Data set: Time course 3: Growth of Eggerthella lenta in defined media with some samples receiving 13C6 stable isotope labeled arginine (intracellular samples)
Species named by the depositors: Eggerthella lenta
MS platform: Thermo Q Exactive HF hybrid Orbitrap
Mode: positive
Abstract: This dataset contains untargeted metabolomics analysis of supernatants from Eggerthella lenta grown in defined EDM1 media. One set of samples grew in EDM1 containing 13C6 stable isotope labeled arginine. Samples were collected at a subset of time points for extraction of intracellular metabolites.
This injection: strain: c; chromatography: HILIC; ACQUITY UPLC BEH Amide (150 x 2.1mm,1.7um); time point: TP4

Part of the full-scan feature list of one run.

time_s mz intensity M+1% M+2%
211 98.5121 7.9e5 - -
212 132.1020 1.8e6 - -
212 87.0918 1.0e6 - -
212 75.0999 7.5e5 - -
212 86.0965 6.4e5 - -
213 97.9689 4.5e6 - -
217 132.1021 1.9e6 - -
220 98.5121 6.7e5 - -
220 72.0808 4.6e5 - -
225 77.0390 5.5e5 - -
226 97.9689 4.7e6 - -
226 103.9557 7.6e5 - -
226 72.0809 7.1e5 - -
228 74.0965 1.5e7 5 -
228 118.1227 6.3e6 - -
230 132.1021 2.2e6 - -
230 86.0965 1.2e6 6 -
230 118.0652 3.8e6 1 -
231 100.0758 2.7e6 - -
232 74.0965 1.6e7 - -
232 97.9689 4.6e6 - -
232 87.0918 1.1e6 - -
232 72.0809 6.7e5 - -
232 98.5121 7.0e5 - -
238 86.0965 8.0e5 - -
240 74.0965 1.6e7 5 -
240 87.0918 1.2e6 - -
240 98.5121 7.3e5 - -
241 158.0272 5.9e6 - -
241 86.0965 7.5e5 - -
242 77.0390 5.9e5 - -
243 199.1887 1.6e6 - -
243 342.2643 8.3e5 20 -
244 118.0652 3.7e6 - -
247 72.0809 6.6e5 - -
250 98.5121 7.1e5 - -
252 158.0272 5.7e6 - -
252 97.9689 5.4e6 - -
253 72.0809 7.3e5 - -
253 144.1021 4.9e5 - -
254 74.0965 1.8e7 - -
257 74.0965 1.7e7 - -
257 87.0918 1.2e6 - -
257 72.0809 7.1e5 - -
258 77.0390 5.7e5 - -
261 158.0272 6.1e6 - -
262 74.0965 1.8e7 - -
262 98.5121 8.1e5 - -
262 77.0389 6.2e5 - -
267 72.0809 6.4e5 - -
272 74.0965 1.9e7 5 -
272 60.0446 5.3e5 - -
273 118.0652 3.9e6 - -
273 98.5122 9.7e5 - -
273 77.0390 6.0e5 - -
274 97.9689 7.0e6 - -
274 86.0965 8.0e5 - -
278 158.0272 5.8e6 - -
278 87.0918 1.6e6 - -
278 75.1002 7.5e5 - -
279 118.0653 3.2e6 - -
283 95.9735 4.6e5 - -
283 118.0653 3.8e6 - -
285 141.9588 3.2e7 - -
285 97.9689 7.0e6 - -
285 287.8891 4.4e6 7 -
285 113.9638 3.6e6 - -
285 138.9955 3.2e6 4 -
285 140.9619 1.1e6 - -
285 86.0965 7.6e5 - -
285 285.8938 5.6e5 - -
285 246.8623 5.2e5 - -
286 74.0965 1.8e7 - -
286 87.0918 1.7e6 - -
287 60.0446 5.6e5 5 -
287 158.0272 6.7e6 - -
289 87.0918 1.8e6 - -
289 72.9372 7.8e5 4 -
291 72.9372 7.7e5 - -
292 98.5122 1.3e6 - -
294 141.9587 3.1e7 - -
294 97.9689 6.6e6 2 -
294 72.9372 7.5e5 - -
294 77.0390 6.3e5 - -
294 125.1075 5.5e5 9 -
295 74.0965 1.2e7 - -
296 87.0917 1.9e6 - -
298 74.0965 1.7e7 - -
298 98.5121 2.0e6 - -
298 87.0918 1.9e6 - -
299 102.1278 7.1e5 - -
303 74.0965 1.6e7 - -
304 158.0272 6.5e6 - -
304 104.1070 7.3e5 - -
307 104.1071 2.2e6 5 -
307 158.0271 6.2e6 - -
309 132.1021 2.4e6 - -
309 146.1177 9.5e5 8 -
309 110.0201 8.2e5 - -
309 72.0809 7.6e5 - -
309 60.0446 7.6e5 - -
309 74.0965 1.6e7 - -
312 132.1021 2.5e6 - -
312 302.1964 9.7e5 17 -
312 72.0809 6.3e5 - -
313 158.0271 6.1e6 - -
313 77.0389 6.3e5 - -
314 87.0918 2.0e6 - -
314 60.0446 7.4e5 - -
315 124.0871 1.0e6 7 -
315 158.1541 9.8e5 11 -
316 72.0809 6.5e5 - -
316 74.0965 1.6e7 - -
316 77.0389 6.1e5 - -
317 118.0652 4.0e6 - -
318 130.0864 6.8e5 - -
318 87.0918 2.0e6 - -
320 148.0970 2.5e6 7 -
320 130.0864 1.6e6 6 -
320 124.0871 9.7e5 - -
321 74.0965 1.5e7 - -
322 74.0965 1.6e7 - -
322 72.0809 6.6e5 - -
322 118.0653 4.2e6 - -
322 87.0918 2.1e6 - -
322 86.0965 7.6e5 - -
322 77.0389 6.2e5 9 -
322 116.1071 4.5e5 10 -
323 110.0202 6.9e5 - -
323 92.0370 4.5e5 - -
324 202.1804 2.3e6 12 -
326 98.5122 1.4e6 - -
326 124.0871 8.2e5 - -
326 60.0446 7.9e5 - -
329 158.0272 6.3e6 - -
329 98.5122 1.1e6 - -
329 75.1000 6.5e5 - -
329 87.0918 2.2e6 - -
329 86.0965 6.8e5 - -
329 77.0390 6.2e5 8 -
332 113.9638 1.7e6 - -
332 98.5121 1.0e6 - -
333 118.0653 4.0e6 - -
333 214.0705 4.4e5 - -
334 74.0965 1.5e7 - -
336 255.2196 1.7e7 31 -
336 509.4320 5.8e5 33 -
337 87.0918 2.3e6 - -
338 86.0965 8.0e5 - -
340 130.0977 1.2e6 4 -
340 72.0809 7.0e5 - -
341 248.2118 6.1e6 32 -
344 113.9638 1.2e6 - -
344 158.0272 6.7e6 - -
344 118.0652 3.9e6 - -
344 132.1021 2.2e6 - -
344 97.9689 2.1e6 - -
344 86.0965 7.6e5 - -
344 77.0390 6.4e5 - -
346 241.2039 1.8e6 29 -
348 134.1177 1.2e6 6 -
349 74.0965 1.6e7 - -
349 92.0370 4.6e5 - -
349 162.1127 6.7e5 8 -
351 87.0918 2.6e6 - -
352 97.9689 1.5e6 - -
354 86.0965 6.8e5 - -
356 74.0965 1.6e7 - -
356 118.0653 3.9e6 - -
356 87.0918 2.7e6 - -
356 314.1812 5.2e5 14 -
358 72.0809 6.4e5 - -
359 74.0965 1.6e7 - -
360 97.9689 1.1e6 - -
361 113.9638 6.9e5 - -
363 77.0389 6.3e5 - -
363 87.0917 2.9e6 - -
364 60.0446 4.3e5 5 -
366 74.0965 1.7e7 - -
368 87.0918 3.2e6 - -
369 74.0965 1.7e7 - -
369 72.0809 7.2e5 - -
370 120.1020 2.1e6 4 -
370 60.0558 1.5e6 - -
370 243.1832 1.1e6 29 -
371 158.0271 6.5e6 - -
371 60.0559 4.0e6 - -
371 86.0965 7.8e5 - -
371 77.0389 6.3e5 - -
371 221.1701 4.8e5 30 -
372 60.0559 1.0e7 2 -
373 60.0559 1.4e7 2 -
373 60.0559 1.3e7 2 -
373 77.0389 6.0e5 7 -
374 74.0965 1.6e7 - -
376 87.0918 3.3e6 - -
377 74.0965 1.6e7 - -
377 158.0271 6.2e6 - -
377 118.0652 3.9e6 - -
377 76.0758 9.6e5 3 -
377 86.0965 8.0e5 6 -
377 87.0918 3.6e6 - -
377 132.1021 2.4e6 - -
377 116.0707 8.4e5 - -
378 74.0965 1.8e7 - -
378 86.0966 7.1e5 7 -
379 60.0559 9.0e5 - -
381 132.1021 2.1e6 - -
381 86.0965 7.1e5 - -
381 86.0601 5.0e5 6 -
382 270.1550 4.9e5 12 -
382 72.0809 6.2e5 - -
383 87.0919 2.4e6 - -
384 86.0601 7.6e5 4 -
384 74.0965 2.0e7 - -
386 164.1283 2.3e6 6 -
386 97.9688 4.4e5 - -
387 132.1023 1.4e6 - -
387 77.0389 6.5e5 9 -
390 74.0965 2.3e7 0 -
390 118.0652 3.7e6 - -
390 132.1020 2.6e6 - -
390 86.0965 8.4e5 - -
391 74.0966 2.3e7 0 -
391 87.0919 3.5e6 - -
391 150.1126 3.3e6 5 -
394 214.0801 1.1e6 - -
395 214.0850 2.0e6 - -
396 74.0965 2.6e7 5 -
399 87.0918 3.8e6 4 -
399 70.0653 4.7e5 - -
400 74.0966 2.0e7 - -
401 128.1184 4.9e5 8 -
403 115.0867 4.9e5 - -
404 72.0809 6.9e5 - -
404 102.1278 5.0e5 8 -
404 101.1074 4.3e5 7 -
405 87.0919 2.5e6 - -
405 86.0965 9.8e5 - -
407 87.0918 3.0e6 - -
407 205.0975 4.9e5 - -
409 158.0271 4.9e6 - -
409 74.0965 1.7e7 - -
409 118.0652 3.3e6 - -
409 166.0864 3.0e6 11 -
409 120.0809 1.0e6 2 -
410 86.0965 8.6e5 - -
410 72.0809 6.7e5 - -
410 111.0918 4.5e5 8 -
410 74.0965 2.0e7 - -
411 158.0271 5.1e6 - -
411 252.0457 1.3e6 11 9
411 77.0389 5.2e5 8 -
411 290.8475 5.0e5 - -
412 122.9246 9.7e5 - -
415 74.0965 1.8e7 - -
416 70.0653 7.9e5 - -
417 106.0863 7.7e7 0 -
417 74.0965 1.6e7 - -
417 132.1021 9.2e6 6 -
417 88.0758 4.8e6 4 -
417 107.0897 3.3e6 1 -
417 86.0965 2.5e6 6 -
417 115.0867 6.1e5 - -
420 74.0965 1.2e7 - -
421 74.0966 1.1e7 7 -
422 87.0919 2.8e6 - -
422 115.0867 6.4e5 - -
424 74.0965 1.5e7 - -
424 72.0809 6.0e5 - -
424 77.0389 5.3e5 7 -
425 144.9823 8.3e5 - -
425 115.0867 6.4e5 - -
428 158.0271 4.5e6 - -
428 132.1021 4.0e6 - -
428 118.0864 2.4e6 - -
428 86.0965 1.4e6 - -
429 118.0654 2.6e6 - -
429 77.0389 5.0e5 - -
429 115.0867 7.5e5 - -
432 62.0603 4.2e5 - -
432 158.0271 4.5e6 - -
432 86.0967 7.0e5 - -
432 106.0864 4.5e5 - -
434 74.0966 1.0e7 - -
435 74.0965 1.2e7 - -
436 74.0966 9.0e6 - -
438 214.0851 1.3e6 - -
438 72.0809 5.6e5 - -
439 74.0966 1.1e7 - -
439 115.0867 7.0e5 - -
440 72.0809 5.4e5 - -
441 150.0585 5.6e5 6 6
443 87.0919 1.6e6 - -
443 74.0966 8.9e6 - -
444 74.0965 9.9e6 - -
444 72.0809 6.0e5 - -
446 86.0966 6.2e5 - -
447 115.0867 7.5e5 - -
448 87.0919 1.5e6 - -
448 72.0809 5.4e5 - -
457 74.0966 6.2e6 - -
460 115.0867 8.9e5 - -
460 70.0653 4.4e5 6 -
461 226.9517 1.2e6 - -
462 72.0809 7.3e5 - -
462 116.0707 7.9e6 5 -
462 70.0653 5.2e5 5 -
462 90.9767 4.8e5 - -
463 118.0864 2.5e6 - -
463 236.0718 5.9e5 12 5
463 74.0965 9.4e6 4 -
463 214.1017 9.7e5 10 -
464 115.0867 8.1e5 - -
464 77.0389 5.9e5 8 -
466 74.0966 8.1e6 - -
468 158.0271 6.2e6 - -
468 77.0389 7.1e5 - -
468 72.0809 6.6e5 - -
469 118.0654 2.6e6 - -
470 122.0813 7.1e5 - -
471 74.0965 8.9e6 - -
471 77.0389 6.2e5 - -
471 148.0969 4.5e5 7 -
473 72.0809 5.9e5 - -
473 74.0966 7.7e6 - -
476 118.0653 3.4e6 - -
477 214.0851 1.9e6 - -
477 158.0271 6.4e6 - -
477 77.0389 7.0e5 7 -
481 115.0867 6.4e5 - -
484 115.0867 6.4e5 - -
485 86.0966 8.1e5 - -
487 74.0965 8.0e6 - -
487 86.0965 9.2e5 - -
487 77.0389 7.4e5 7 -
490 74.0966 5.5e6 - -
492 120.0657 1.7e6 4 -
494 118.0654 2.9e6 - -
494 77.0389 6.5e5 - -
495 74.0965 7.3e6 5 -
495 72.0809 6.7e5 - -
497 157.1702 4.5e5 8 -
499 158.0271 6.2e6 - -
499 77.0389 7.2e5 8 -
500 132.1021 3.0e6 - -
500 86.0965 9.3e5 - -
500 115.0867 6.5e5 - -
501 74.0965 7.3e6 4 -
501 72.0809 6.1e5 - -
501 158.0271 5.9e6 - -
505 72.0809 5.3e5 - -
508 158.0271 6.4e6 - -
509 74.0966 5.3e6 - -
509 214.0851 2.0e6 - -
511 77.0389 8.0e5 - -
511 147.0766 6.4e5 5 -
515 60.0446 4.5e5 - -
516 118.0653 3.7e6 - -
516 106.0500 9.2e5 3 -
516 87.0918 7.7e5 - -
516 72.0809 6.3e5 - -
521 214.0849 2.4e6 - -
522 148.0606 5.0e5 - -
524 74.0966 6.0e6 - -
525 158.0271 6.9e6 - -
525 214.1018 1.2e6 10 -
525 116.0707 1.1e6 - -
525 86.0965 1.0e6 - -
525 115.0867 8.2e5 - -
525 77.0389 7.5e5 7 -
526 176.1031 2.3e7 6 -
526 159.0766 8.5e6 6 1
526 198.0851 7.8e6 6 -
526 373.1809 9.7e5 - -
526 113.0710 6.7e5 4 -
526 351.1990 5.9e5 - -
526 214.0603 4.5e5 - -
531 158.0271 6.5e6 - -
531 74.0966 4.5e6 - -
531 118.0654 2.7e6 - -
533 77.0389 7.1e5 7 -
535 72.0809 5.7e5 - -
539 74.0965 4.6e6 - -
539 77.0389 7.9e5 6 -
541 115.0867 6.6e5 - -
543 74.0965 4.5e6 - -
543 72.0809 6.0e5 - -
544 214.0849 2.7e6 - -
545 158.0271 6.9e6 - -
546 77.0389 7.8e5 - -
546 115.0867 6.0e5 - -
548 118.0864 1.2e6 - -
549 118.0653 2.8e6 - -
549 72.0809 5.8e5 - -
551 115.0867 7.2e5 - -
551 90.0551 4.7e5 - -
554 494.8123 5.0e5 15 -
557 74.0966 3.3e6 5 -
557 77.0389 8.1e5 7 -
